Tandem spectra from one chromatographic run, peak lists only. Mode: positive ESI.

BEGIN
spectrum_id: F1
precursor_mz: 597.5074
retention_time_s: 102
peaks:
1. 565.9686 5
2. 545.9641 7
3. 545.4801 11
4. 537.9765 4
5. 537.4944 10
6. 529.4980 5
7. 529.0064 26
8. 528.4969 100
9. 519.7054 5
10. 519.4863 8
11. 519.4528 7
12. 508.0124 4
13. 507.4971 6
14. 498.4964 14
15. 489.9860 7
16. 489.4869 4
17. 482.8419 4
18. 473.5007 6
19. 472.4514 6
20. 463.4935 4
21. 453.9468 5
22. 451.4902 12
23. 442.4864 4
24. 433.9512 4
25. 433.4811 7
26. 424.2597 5
27. 420.3732 5
28. 352.0786 4
29. 336.9801 4
30. 325.9627 5
31. 306.0938 4
32. 246.9206 6
33. 174.0020 5
34. 172.0017 4
35. 136.9753 13
36. 95.0088 5
END

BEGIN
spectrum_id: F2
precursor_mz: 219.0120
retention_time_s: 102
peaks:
1. 219.0110 9
2. 200.9930 4
3. 176.9855 3
4. 166.9980 2
5. 166.0145 3
6. 161.9961 5
7. 159.0074 100
8. 158.9532 12
9. 152.9759 4
10. 148.0040 4
11. 145.9800 2
12. 144.9712 4
13. 143.9825 47
14. 143.0126 3
15. 142.9853 6
16. 140.9977 28
17. 134.9555 8
18. 131.0689 3
19. 126.9596 3
20. 125.9739 10
21. 122.9868 3
22. 120.9879 4
23. 106.0095 4
24. 100.9901 4
25. 99.0049 22
26. 97.0060 14
27. 80.9913 3
28. 78.9974 5
29. 74.9523 2
END

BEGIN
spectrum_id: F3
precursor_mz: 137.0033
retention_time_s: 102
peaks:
1. 132.9755 3
2. 125.0107 3
3. 120.9649 2
4. 116.0058 13
5. 108.9889 5
6. 105.0170 4
7. 104.0381 5
8. 104.0128 28
9. 102.9509 5
10. 99.0027 3
11. 97.0030 4
12. 95.9982 50
13. 95.0086 100
14. 91.9857 5
15. 90.9479 4
16. 87.9976 5
17. 87.9273 5
18. 86.9933 41
19. 86.0024 28
20. 81.0432 2
21. 78.9980 4
22. 78.0150 4
23. 77.9877 9
END

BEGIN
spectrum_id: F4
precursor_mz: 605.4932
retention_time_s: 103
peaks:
1. 576.4849 9
2. 575.9882 13
3. 575.4941 18
4. 575.0004 4
5. 567.9677 4
6. 566.9474 4
7. 566.4836 5
8. 565.9647 11
9. 546.4917 6
10. 545.9923 16
11. 545.4883 100
12. 544.4985 6
13. 543.9617 7
14. 536.9847 6
15. 536.6475 4
16. 536.4851 13
17. 527.4800 7
18. 433.9512 5
19. 321.9307 6
20. 248.9201 6
21. 247.9376 10
22. 245.9385 5
23. 212.9127 4
24. 188.9707 15
25. 186.9728 7
26. 175.9884 4
27. 172.9496 8
28. 170.9583 84
29. 170.9223 5
30. 155.9757 6
31. 155.9341 20
32. 153.9456 5
33. 152.9482 53
34. 144.9875 6
35. 137.9252 10
36. 95.0060 6
END

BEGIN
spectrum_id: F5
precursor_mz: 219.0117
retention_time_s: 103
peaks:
1. 219.0100 14
2. 200.9981 7
3. 196.9556 2
4. 194.9900 2
5. 176.9723 2
6. 168.9608 2
7. 159.9595 2
8. 159.0083 100
9. 158.9541 6
10. 157.9512 3
11. 157.0118 5
12. 152.9658 3
13. 150.9491 3
14. 150.0037 3
15. 145.9669 4
16. 144.9823 2
17. 144.9315 3
18. 143.9835 46
19. 143.8769 3
20. 141.9891 3
21. 140.9925 6
22. 134.9560 9
23. 128.9943 3
24. 125.9733 5
25. 124.9450 3
26. 122.9855 6
27. 118.9114 3
28. 116.9973 4
29. 107.0093 4
30. 99.0007 8
31. 97.0095 4
32. 96.9926 3
33. 90.9484 6
34. 79.0203 2
END

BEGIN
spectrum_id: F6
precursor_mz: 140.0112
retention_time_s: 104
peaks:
1. 128.9440 3
2. 127.0019 5
3. 126.9851 5
4. 125.9728 3
5. 125.0280 4
6. 125.0026 3
7. 124.9640 17
8. 122.9837 6
9. 122.9491 8
10. 120.9865 5
11. 118.9952 8
12. 118.0145 4
13. 115.0186 8
14. 113.0201 5
15. 111.0007 6
16. 108.9989 10
17. 106.9837 5
18. 99.0023 34
19. 97.0077 100
20. 93.9777 5
21. 93.9329 7
22. 88.9929 12
23. 80.9937 16
24. 78.9973 20
END

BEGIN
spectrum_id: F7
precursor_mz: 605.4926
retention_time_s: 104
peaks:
1. 576.4932 5
2. 575.9781 4
3. 575.4857 27
4. 566.9891 3
5. 566.9399 3
6. 566.5112 3
7. 566.4689 4
8. 565.9658 9
9. 546.5095 7
10. 545.9922 10
11. 545.4894 92
12. 544.9948 4
13. 536.4835 10
14. 453.9564 5
15. 411.9467 4
16. 321.9370 7
17. 320.9182 3
18. 317.9373 4
19. 268.9307 5
20. 268.0046 3
21. 265.9485 3
22. 249.9147 4
23. 247.9318 5
24. 245.9322 3
25. 188.9702 18
26. 173.9435 9
27. 172.9565 3
28. 171.9602 5
29. 170.9586 100
30. 168.9642 7
31. 155.9337 20
32. 154.9496 4
33. 153.0125 4
34. 152.9470 62
35. 150.9523 8
36. 137.9252 4
END

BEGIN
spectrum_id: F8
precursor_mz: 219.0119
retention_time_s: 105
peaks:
1. 219.0090 5
2. 201.0029 9
3. 196.9213 3
4. 177.0141 3
5. 176.9827 3
6. 161.0101 3
7. 159.0075 100
8. 158.9579 7
9. 157.0094 5
10. 145.9764 5
11. 143.9823 61
12. 143.9559 2
13. 143.9317 6
14. 142.9755 2
15. 140.9954 20
16. 134.9564 3
17. 125.9711 5
18. 122.9880 2
19. 110.9983 4
20. 99.0045 6
21. 97.0078 3
22. 90.9745 2
23. 90.9359 4
24. 80.9936 5
25. 78.9963 5
END

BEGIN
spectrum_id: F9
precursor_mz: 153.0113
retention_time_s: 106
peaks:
1. 150.9687 3
2. 150.9402 4
3. 141.9860 13
4. 141.0155 39
5. 140.9808 25
6. 140.9508 3
7. 138.9992 4
8. 138.9805 3
9. 132.0129 11
10. 127.0027 11
11. 125.9573 2
12. 124.9857 3
13. 123.9787 3
14. 123.0090 12
15. 122.9671 15
16. 120.9932 3
17. 120.0071 3
18. 118.9884 3
19. 118.0186 20
20. 117.0045 4
21. 111.0226 4
22. 110.0203 22
23. 109.0106 4
24. 108.9892 12
25. 104.9969 14
26. 104.9569 7
27. 102.0223 6
28. 101.0121 25
29. 99.0122 3
30. 97.0080 100
31. 92.9972 3
32. 92.0051 4
33. 90.9805 13
34. 88.9926 3
35. 79.0200 6
36. 78.9966 22
END

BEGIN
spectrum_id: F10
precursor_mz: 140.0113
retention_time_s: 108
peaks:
1. 137.9019 7
2. 134.9589 16
3. 126.9736 14
4. 124.9888 16
5. 124.9642 63
6. 123.9805 12
7. 122.9806 11
8. 119.0096 19
9. 115.0142 18
10. 110.0061 41
11. 108.9934 22
12. 101.9954 36
13. 99.0026 57
14. 98.9715 16
15. 97.0068 100
16. 94.9737 16
17. 93.9715 12
18. 93.9511 18
19. 80.9930 34
20. 79.0192 31
21. 78.9974 37
22. 78.9829 14
23. 76.9639 21
END

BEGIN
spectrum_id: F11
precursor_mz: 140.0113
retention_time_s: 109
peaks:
1. 127.9469 7
2. 126.9783 10
3. 125.9567 6
4. 125.0032 6
5. 124.9622 17
6. 122.9662 11
7. 121.9842 6
8. 120.9527 13
9. 120.0162 10
10. 119.0118 31
11. 118.9916 7
12. 117.0135 6
13. 115.0182 10
14. 109.9421 7
15. 109.0084 7
16. 103.9501 6
17. 99.9821 11
18. 99.0017 21
19. 97.0073 100
20. 90.9800 10
21. 86.9859 10
22. 80.9951 16
23. 78.9972 27
END

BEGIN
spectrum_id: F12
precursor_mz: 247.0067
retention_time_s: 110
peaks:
1. 189.9146 4
2. 189.8947 3
3. 187.0021 54
4. 186.9280 70
5. 185.0050 2
6. 171.9866 5
7. 171.9041 30
8. 171.8770 3
9. 170.9703 3
10. 168.9916 21
11. 168.9183 28
12. 161.0051 4
13. 159.0075 100
14. 157.0126 3
15. 153.8963 9
16. 148.1617 2
17. 146.0096 2
18. 144.0076 3
19. 143.9835 39
20. 143.0106 39
21. 141.0747 3
22. 140.9991 17
23. 134.9945 3
24. 126.9256 2
25. 125.9704 3
26. 125.0001 23
27. 122.0980 2
28. 119.0862 2
29. 109.9731 4
30. 108.9120 7
31. 99.9875 2
32. 97.0070 5
33. 92.8983 2
34. 90.9041 9
35. 79.0200 7
END

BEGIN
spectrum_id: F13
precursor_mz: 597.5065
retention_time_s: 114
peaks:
1. 565.9695 16
2. 558.4962 5
3. 545.9818 4
4. 545.9421 5
5. 545.4870 4
6. 539.9031 6
7. 537.4998 10
8. 529.5247 5
9. 529.2375 7
10. 528.9959 13
11. 528.4958 100
12. 519.7302 4
13. 519.4907 32
14. 507.4903 14
15. 472.4948 7
16. 443.1116 6
17. 437.1601 5
18. 434.9487 5
19. 432.4686 7
20. 392.9001 4
21. 362.0673 5
22. 321.9290 9
23. 320.9961 4
24. 247.9338 8
25. 213.1252 4
26. 195.0825 4
27. 188.9784 4
28. 175.9855 4
29. 173.9435 4
30. 172.9973 4
31. 170.9584 5
32. 154.9848 10
33. 152.9472 9
34. 145.0284 4
35. 93.0132 4
36. 88.0372 4
END

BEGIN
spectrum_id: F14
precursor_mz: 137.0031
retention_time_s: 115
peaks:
1. 125.0127 4
2. 118.9825 4
3. 116.9933 6
4. 116.1360 7
5. 116.0037 15
6. 113.0277 5
7. 108.9733 4
8. 108.1212 4
9. 108.0116 4
10. 104.0137 34
11. 102.0043 6
12. 97.0016 13
13. 96.0853 3
14. 95.9964 36
15. 95.0093 100
16. 91.9802 3
17. 91.0932 3
18. 90.8932 5
19. 87.9968 5
20. 87.0743 2
21. 86.9925 64
22. 86.9130 5
23. 86.0057 12
24. 79.0189 4
25. 78.9964 4
26. 77.9880 23
27. 76.9959 3
28. 74.0148 4
END

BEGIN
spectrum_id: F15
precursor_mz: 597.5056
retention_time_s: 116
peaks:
1. 566.9408 7
2. 565.9575 12
3. 545.9621 17
4. 545.5081 7
5. 537.5060 35
6. 528.9996 11
7. 528.8251 7
8. 528.4993 100
9. 519.4880 26
10. 498.4974 17
11. 478.0794 6
12. 472.4843 9
13. 465.2610 10
14. 454.9291 7
15. 453.9611 6
16. 452.0031 9
17. 451.9798 8
18. 442.4889 14
19. 415.0196 6
20. 338.1224 6
21. 329.9759 6
22. 319.9310 15
23. 301.0196 7
24. 250.9204 6
25. 234.9184 7
26. 186.9920 7
27. 183.0134 6
28. 175.9885 6
29. 172.9970 8
30. 171.9730 6
31. 168.9800 6
32. 158.0451 7
33. 154.9887 20
34. 149.9512 7
35. 136.9760 25
36. 95.0095 6
END

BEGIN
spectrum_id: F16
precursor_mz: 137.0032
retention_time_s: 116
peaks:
1. 125.0123 5
2. 120.9598 2
3. 116.9192 2
4. 116.0038 25
5. 112.1100 3
6. 108.0099 9
7. 105.0011 6
8. 104.0142 60
9. 102.9509 2
10. 97.0028 19
11. 95.9985 87
12. 95.0089 100
13. 90.9429 3
14. 87.9996 6
15. 86.9935 62
16. 86.0025 40
17. 85.9797 3
18. 83.0152 3
19. 81.9963 4
20. 77.9874 31
21. 77.0004 3
END

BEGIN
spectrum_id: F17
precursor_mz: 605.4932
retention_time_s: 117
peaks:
1. 577.5049 4
2. 576.0005 5
3. 575.4833 21
4. 566.9688 6
5. 566.4896 8
6. 556.9904 7
7. 546.4954 11
8. 545.9894 30
9. 545.4916 100
10. 536.4911 7
11. 489.9799 5
12. 431.1026 5
13. 367.0806 4
14. 335.0553 15
15. 321.9335 13
16. 289.0426 5
17. 285.0557 4
18. 283.0226 6
19. 273.0388 4
20. 267.0377 4
21. 264.9290 5
22. 256.9673 5
23. 254.9754 4
24. 250.9171 6
25. 248.9148 6
26. 247.9341 8
27. 245.9391 4
28. 234.9953 7
29. 188.9696 20
30. 185.9487 6
31. 170.9569 93
32. 155.9310 9
33. 154.9915 4
34. 152.9489 48
35. 150.9476 6
36. 137.9228 18
END

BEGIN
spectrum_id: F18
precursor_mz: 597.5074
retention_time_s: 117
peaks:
1. 565.9730 9
2. 546.9815 5
3. 545.9377 5
4. 537.4947 23
5. 537.1651 4
6. 529.4989 11
7. 528.9979 14
8. 528.5000 100
9. 519.9918 9
10. 519.7087 4
11. 519.4899 25
12. 507.5132 7
13. 472.4850 8
14. 463.1199 5
15. 460.9931 5
16. 454.9556 4
17. 453.9471 5
18. 451.4869 12
19. 450.4107 5
20. 431.1747 5
21. 395.4883 5
22. 339.9687 8
23. 321.9202 5
24. 321.8867 5
25. 319.9319 6
26. 269.0493 5
27. 263.9639 5
28. 261.8232 4
29. 249.0306 5
30. 172.9956 9
31. 170.9597 12
32. 168.9805 7
33. 155.9320 5
34. 154.9845 12
35. 143.0188 5
36. 136.9760 5
END

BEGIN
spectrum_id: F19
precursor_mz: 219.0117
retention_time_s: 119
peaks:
1. 219.0101 13
2. 201.0040 2
3. 178.9702 2
4. 168.9496 6
5. 161.0001 6
6. 160.0046 6
7. 159.0062 100
8. 158.9565 16
9. 157.0072 3
10. 145.9761 4
11. 144.9697 6
12. 143.9838 40
13. 141.9304 2
14. 140.9959 24
15. 134.9559 3
16. 132.0053 5
17. 122.9843 3
18. 116.0587 3
19. 109.9878 3
20. 107.9607 6
21. 106.0499 3
22. 105.9204 2
23. 104.9965 4
24. 99.0044 5
25. 88.9517 3
26. 78.9929 10
END

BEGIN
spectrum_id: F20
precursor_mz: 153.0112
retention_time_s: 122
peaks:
1. 150.9672 4
2. 142.9964 5
3. 141.9905 13
4. 141.0163 25
5. 140.9806 24
6. 139.0004 11
7. 132.0149 13
8. 126.9921 3
9. 124.9701 4
10. 123.0072 21
11. 122.9735 6
12. 121.9986 3
13. 120.9892 5
14. 118.0170 13
15. 115.0184 8
16. 114.9939 3
17. 110.0421 5
18. 110.0195 25
19. 109.0116 16
20. 108.9901 10
21. 107.9358 4
22. 106.9918 4
23. 106.9784 3
24. 104.9960 18
25. 101.0114 13
26. 97.0075 100
27. 94.9792 3
28. 92.0078 3
29. 90.9796 7
30. 90.9507 4
31. 88.9937 6
32. 87.8957 2
33. 79.0732 3
34. 79.0191 13
35. 78.9964 26
36. 78.0083 3
END

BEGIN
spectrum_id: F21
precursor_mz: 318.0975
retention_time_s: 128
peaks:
1. 318.0967 100
2. 287.1077 3
3. 276.1525 2
4. 273.1428 2
5. 259.0042 6
6. 240.9865 7
7. 240.0838 4
8. 205.1008 4
9. 204.0017 3
10. 202.0581 2
11. 198.9940 22
12. 189.1024 4
13. 185.0399 7
14. 180.9850 68
15. 170.9609 2
16. 163.9809 3
17. 162.9755 33
18. 149.8585 4
19. 145.0874 3
20. 139.1290 3
21. 136.9261 3
22. 134.9843 2
23. 133.0610 3
24. 131.0822 4
25. 128.9948 3
26. 120.9791 5
27. 120.0840 3
28. 119.0005 2
29. 116.0024 4
30. 103.9728 2
31. 102.9720 25
32. 91.0569 3
33. 87.9069 5
34. 87.0951 4
35. 84.9589 60
36. 84.9306 4
END

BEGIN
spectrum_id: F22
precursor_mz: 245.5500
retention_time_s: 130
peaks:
1. 237.0119 13
2. 213.0086 11
3. 194.9997 20
4. 189.9140 9
5. 187.0040 30
6. 186.9287 30
7. 186.9005 9
8. 185.0056 71
9. 176.9903 65
10. 171.9042 34
11. 169.9825 8
12. 168.9917 8
13. 168.9200 13
14. 166.9962 91
15. 160.0028 9
16. 159.0074 82
17. 157.0105 99
18. 152.9887 10
19. 149.0192 10
20. 143.9847 21
21. 143.0122 35
22. 141.0157 83
23. 140.9956 25
24. 138.9998 30
25. 134.9967 33
26. 134.9797 27
27. 124.9992 18
28. 123.0073 37
29. 116.9842 33
30. 116.0487 100
31. 106.9900 11
32. 98.9764 39
33. 97.0124 11
34. 90.9050 21
35. 89.0385 23
36. 78.9963 10
END

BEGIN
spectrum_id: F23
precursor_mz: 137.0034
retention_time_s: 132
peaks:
1. 125.0133 9
2. 120.9667 7
3. 119.9193 6
4. 116.9923 5
5. 116.0057 14
6. 108.0088 8
7. 107.9651 6
8. 105.0465 4
9. 105.0057 7
10. 104.0148 71
11. 97.0029 5
12. 95.9986 91
13. 95.0606 7
14. 95.0085 100
15. 90.9459 4
16. 89.9966 6
17. 87.9978 20
18. 87.9286 12
19. 86.9931 80
20. 86.0050 64
21. 79.9872 5
22. 77.9893 30
23. 76.9797 8
END

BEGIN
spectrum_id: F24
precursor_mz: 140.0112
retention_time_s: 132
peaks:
1. 133.8567 14
2. 127.9759 23
3. 127.9498 6
4. 127.0024 8
5. 126.9616 6
6. 125.8634 8
7. 125.0036 11
8. 124.9625 26
9. 124.0327 10
10. 120.9928 9
11. 117.0163 13
12. 110.0106 38
13. 109.9761 6
14. 108.0255 6
15. 107.9641 7
16. 99.0022 66
17. 97.0069 100
18. 92.9722 8
19. 88.9882 12
20. 87.9879 6
21. 80.9933 34
22. 79.0218 31
23. 78.9964 48
END

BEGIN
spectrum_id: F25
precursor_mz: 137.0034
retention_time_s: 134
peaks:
1. 125.0116 8
2. 116.0056 22
3. 109.9896 5
4. 108.0085 5
5. 106.9971 4
6. 106.9264 3
7. 105.0147 7
8. 104.1221 5
9. 104.0146 34
10. 102.9462 3
11. 97.9914 4
12. 97.0041 7
13. 95.9981 83
14. 95.0093 100
15. 93.0548 2
16. 90.0020 4
17. 86.9922 69
18. 86.0030 31
19. 77.9863 17
20. 76.9982 11
21. 74.0123 7
END

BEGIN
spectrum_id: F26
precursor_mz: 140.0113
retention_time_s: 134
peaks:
1. 136.9761 9
2. 131.9979 17
3. 125.9604 7
4. 124.9674 20
5. 122.9850 16
6. 121.9763 11
7. 118.0154 13
8. 111.0245 9
9. 110.0089 22
10. 109.9684 15
11. 108.9707 16
12. 107.9629 9
13. 106.9904 14
14. 106.9537 8
15. 104.9602 9
16. 101.9929 23
17. 99.0019 67
18. 97.0061 100
19. 95.9963 26
20. 90.9696 8
21. 88.9942 15
22. 80.9892 11
23. 78.9977 41
END

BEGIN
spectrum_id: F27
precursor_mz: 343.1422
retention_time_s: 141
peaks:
1. 311.1357 22
2. 266.1587 20
3. 266.0328 17
4. 264.9672 32
5. 235.1059 20
6. 224.0819 15
7. 210.0705 16
8. 204.9606 60
9. 203.0034 14
10. 199.9844 21
11. 195.0904 15
12. 194.0482 18
13. 193.0476 32
14. 189.0526 15
15. 176.9686 15
16. 175.1201 13
17. 167.9729 17
18. 165.0560 60
19. 163.0761 48
20. 163.0361 16
21. 161.0633 15
22. 160.9681 14
23. 160.0508 19
24. 158.1083 14
25. 150.9883 20
26. 149.0569 23
27. 149.0280 18
28. 147.0909 28
29. 147.0417 29
30. 142.9507 100
31. 137.0626 31
32. 135.0456 19
33. 109.0617 16
34. 105.0745 20
35. 105.0440 14
36. 79.0227 19
END

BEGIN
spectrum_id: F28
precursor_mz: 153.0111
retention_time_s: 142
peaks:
1. 150.9655 7
2. 142.9978 5
3. 141.9825 5
4. 141.0158 31
5. 140.9818 45
6. 138.9987 5
7. 132.0140 13
8. 126.9979 7
9. 123.0619 2
10. 123.0083 33
11. 122.0002 4
12. 120.9904 8
13. 118.0124 10
14. 115.0204 3
15. 110.0183 12
16. 109.0072 18
17. 108.9889 24
18. 107.0084 4
19. 106.9771 5
20. 104.9945 29
21. 101.0163 20
22. 97.1156 4
23. 97.0071 100
24. 90.9807 35
25. 88.9923 13
26. 87.9069 7
27. 79.0240 10
28. 78.9967 74
29. 76.9546 8
END

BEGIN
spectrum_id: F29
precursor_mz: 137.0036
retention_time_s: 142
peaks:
1. 125.0124 21
2. 118.9499 4
3. 118.0037 4
4. 116.0049 21
5. 109.9872 5
6. 107.0033 4
7. 104.0150 66
8. 99.0040 8
9. 97.0072 7
10. 95.9994 49
11. 95.0095 86
12. 91.9594 3
13. 88.0011 5
14. 86.9936 100
15. 86.0026 41
16. 83.8782 3
17. 80.0149 4
18. 79.0200 3
19. 78.9949 7
20. 78.0033 4
21. 77.9865 19
22. 76.9992 13
23. 74.0107 5
END

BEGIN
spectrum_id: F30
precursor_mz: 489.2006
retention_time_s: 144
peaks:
1. 409.0917 14
2. 408.1883 12
3. 335.0754 12
4. 309.1459 17
5. 299.1860 15
6. 295.1219 67
7. 295.0728 12
8. 277.1054 89
9. 263.1259 16
10. 227.0949 35
11. 213.0766 40
12. 210.9715 30
13. 209.0861 14
14. 205.1025 12
15. 203.1070 23
16. 200.0864 11
17. 196.0707 19
18. 195.0661 86
19. 191.0693 23
20. 187.1112 17
21. 186.0994 15
22. 185.0963 17
23. 182.0742 21
24. 177.0527 63
25. 170.1025 13
26. 169.1039 23
27. 168.9621 12
28. 167.0821 19
29. 158.0750 11
30. 149.0603 98
31. 144.0544 13
32. 131.0895 11
33. 121.0646 47
34. 103.0407 13
35. 93.0683 24
36. 83.0490 100
END

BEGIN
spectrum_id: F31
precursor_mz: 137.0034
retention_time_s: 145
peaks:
1. 125.0130 14
2. 119.9187 3
3. 118.9469 10
4. 116.9956 3
5. 116.0047 33
6. 108.9946 4
7. 107.0005 11
8. 104.0135 60
9. 102.9533 4
10. 100.0025 5
11. 99.0076 4
12. 97.0013 8
13. 95.9991 40
14. 95.0103 100
15. 87.9967 4
16. 87.9280 7
17. 86.9929 66
18. 86.9618 5
19. 86.9167 2
20. 86.0396 5
21. 86.0036 33
22. 78.9932 10
23. 78.0661 4
24. 77.9878 44
25. 76.9943 13
26. 76.1032 5
27. 74.9735 2
28. 74.0110 5
29. 69.9789 5
END

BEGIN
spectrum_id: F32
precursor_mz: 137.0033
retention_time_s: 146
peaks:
1. 125.0118 9
2. 119.0156 2
3. 118.9537 3
4. 116.9998 3
5. 116.9821 5
6. 116.0059 20
7. 109.9863 3
8. 104.0139 35
9. 103.9874 3
10. 99.0071 3
11. 97.9941 3
12. 95.9972 49
13. 95.0090 100
14. 86.9929 70
15. 86.8701 4
16. 86.0034 24
17. 83.0167 3
18. 81.9755 2
19. 78.9936 3
20. 78.9710 4
21. 78.0685 3
22. 77.9879 25
23. 72.9871 2
END

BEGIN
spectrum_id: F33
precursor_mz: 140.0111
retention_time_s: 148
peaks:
1. 137.9457 7
2. 134.9569 8
3. 129.9530 11
4. 127.9894 8
5. 127.9507 9
6. 125.9577 9
7. 125.0017 18
8. 124.9634 32
9. 123.9756 7
10. 122.9411 11
11. 120.9919 18
12. 119.0149 9
13. 117.0138 25
14. 112.0412 15
15. 110.9824 10
16. 110.0079 9
17. 108.9882 20
18. 108.9609 8
19. 106.9915 7
20. 106.9542 7
21. 104.9512 7
22. 101.9906 23
23. 99.0033 100
24. 97.0104 51
25. 93.9797 14
26. 90.9889 30
27. 88.9947 9
28. 80.9926 42
29. 78.9960 25
END

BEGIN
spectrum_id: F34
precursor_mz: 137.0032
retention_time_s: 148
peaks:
1. 125.0121 10
2. 120.9632 4
3. 120.9295 2
4. 116.9947 3
5. 116.0052 16
6. 108.0145 2
7. 104.0141 41
8. 102.9566 2
9. 99.1094 3
10. 99.0028 3
11. 96.9937 7
12. 95.9994 54
13. 95.0098 100
14. 94.8566 3
15. 89.9398 3
16. 88.9410 3
17. 87.9256 6
18. 86.9936 47
19. 86.0025 13
20. 78.9881 2
21. 77.9900 21
22. 76.9976 4
23. 74.9096 3
24. 74.0158 3
END

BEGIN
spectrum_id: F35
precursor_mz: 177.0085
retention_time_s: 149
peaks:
1. 147.0042 13
2. 146.0068 6
3. 126.0106 6
4. 125.0105 15
5. 118.9927 2
6. 117.9993 10
7. 117.0044 21
8. 116.0055 22
9. 109.9882 3
10. 108.9946 5
11. 107.9997 2
12. 107.0032 4
13. 105.0118 20
14. 104.0144 41
15. 99.9873 3
16. 97.9954 3
17. 97.0036 9
18. 96.0056 34
19. 95.0088 100
20. 87.9976 8
21. 86.9978 16
22. 86.0875 2
23. 86.0038 32
24. 79.0232 3
25. 77.9890 4
26. 76.9986 6
END

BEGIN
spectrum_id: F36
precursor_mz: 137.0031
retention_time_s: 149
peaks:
1. 134.9190 3
2. 125.0116 11
3. 120.9582 7
4. 118.0017 3
5. 116.0077 25
6. 112.1422 3
7. 108.0105 6
8. 107.9915 2
9. 107.0010 12
10. 105.9130 3
11. 104.0140 50
12. 102.9506 3
13. 101.9991 3
14. 101.9719 2
15. 99.0067 2
16. 97.0011 17
17. 95.9977 87
18. 95.0084 100
19. 88.0011 5
20. 87.9297 3
21. 87.0766 4
22. 86.9929 64
23. 86.0030 32
24. 78.9977 2
25. 77.9879 30
26. 76.0244 2
27. 71.0020 3
END

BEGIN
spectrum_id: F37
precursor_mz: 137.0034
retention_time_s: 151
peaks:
1. 126.0099 4
2. 125.1108 3
3. 125.0133 4
4. 120.9747 2
5. 118.9497 8
6. 116.9945 3
7. 116.0059 20
8. 109.9870 3
9. 109.0041 3
10. 107.9914 8
11. 106.9988 5
12. 105.9372 2
13. 104.0146 57
14. 99.0063 15
15. 96.0529 3
16. 95.9979 83
17. 95.0087 85
18. 93.9714 4
19. 90.1085 5
20. 88.9898 2
21. 87.9955 13
22. 87.9284 4
23. 87.8671 3
24. 86.9931 100
25. 86.0032 39
26. 78.9908 3
27. 78.8824 2
28. 77.9872 17
29. 77.0268 3
30. 76.9965 13
31. 71.0073 6
32. 69.9843 2
END

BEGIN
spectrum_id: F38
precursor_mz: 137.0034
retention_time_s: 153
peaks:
1. 130.0243 4
2. 125.0122 5
3. 120.9621 5
4. 120.0031 3
5. 118.9955 5
6. 116.0039 12
7. 110.1512 5
8. 108.9993 7
9. 108.0097 4
10. 107.0007 3
11. 104.0153 42
12. 102.9509 2
13. 100.9833 3
14. 99.0060 6
15. 96.9996 10
16. 96.0780 3
17. 95.9977 53
18. 95.0086 100
19. 87.9988 12
20. 87.9296 3
21. 87.0387 3
22. 87.0254 3
23. 86.9934 67
24. 86.0034 31
25. 79.0204 3
26. 78.9934 9
27. 77.9882 29
28. 77.8730 3
29. 74.0105 4
30. 72.9896 5
END

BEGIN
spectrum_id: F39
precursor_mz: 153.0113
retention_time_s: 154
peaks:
1. 150.9122 4
2. 143.9695 5
3. 142.0231 3
4. 141.9859 8
5. 141.0164 40
6. 140.9803 9
7. 139.0006 8
8. 134.9204 4
9. 132.9538 2
10. 132.0121 4
11. 127.0051 4
12. 125.0031 4
13. 124.9828 3
14. 124.0074 5
15. 123.9772 8
16. 123.0094 11
17. 118.0154 15
18. 115.0191 4
19. 111.0161 6
20. 110.0192 16
21. 110.0044 8
22. 109.0129 7
23. 108.9928 10
24. 107.9505 5
25. 106.9923 5
26. 106.9724 8
27. 104.9950 39
28. 103.9530 2
29. 101.0126 15
30. 97.0070 100
31. 94.9755 8
32. 90.9792 9
33. 88.9909 11
34. 79.0217 10
35. 78.9959 47
36. 74.9314 4
END

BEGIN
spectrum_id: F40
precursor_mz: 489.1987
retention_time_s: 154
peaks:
1. 437.8441 10
2. 412.0973 7
3. 410.9918 8
4. 394.2023 9
5. 353.2150 13
6. 309.1367 24
7. 295.1092 8
8. 292.0825 8
9. 277.1091 51
10. 252.9051 12
11. 245.0924 7
12. 227.0941 15
13. 213.0700 10
14. 209.0735 7
15. 195.0667 38
16. 191.0659 9
17. 191.0361 8
18. 181.1055 7
19. 177.0548 62
20. 155.9257 8
21. 149.0608 100
22. 145.0049 8
23. 141.0882 11
24. 130.1575 9
25. 130.0004 8
26. 127.0417 11
27. 125.0289 9
28. 121.0638 37
29. 113.0257 9
30. 105.0444 13
31. 99.0425 7
32. 93.0596 8
33. 85.0634 7
34. 84.9913 13
35. 83.0482 35
36. 83.0117 8
END

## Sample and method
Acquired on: Maxis II HD Bruker q-TOF
Sample: run type: standard
Project: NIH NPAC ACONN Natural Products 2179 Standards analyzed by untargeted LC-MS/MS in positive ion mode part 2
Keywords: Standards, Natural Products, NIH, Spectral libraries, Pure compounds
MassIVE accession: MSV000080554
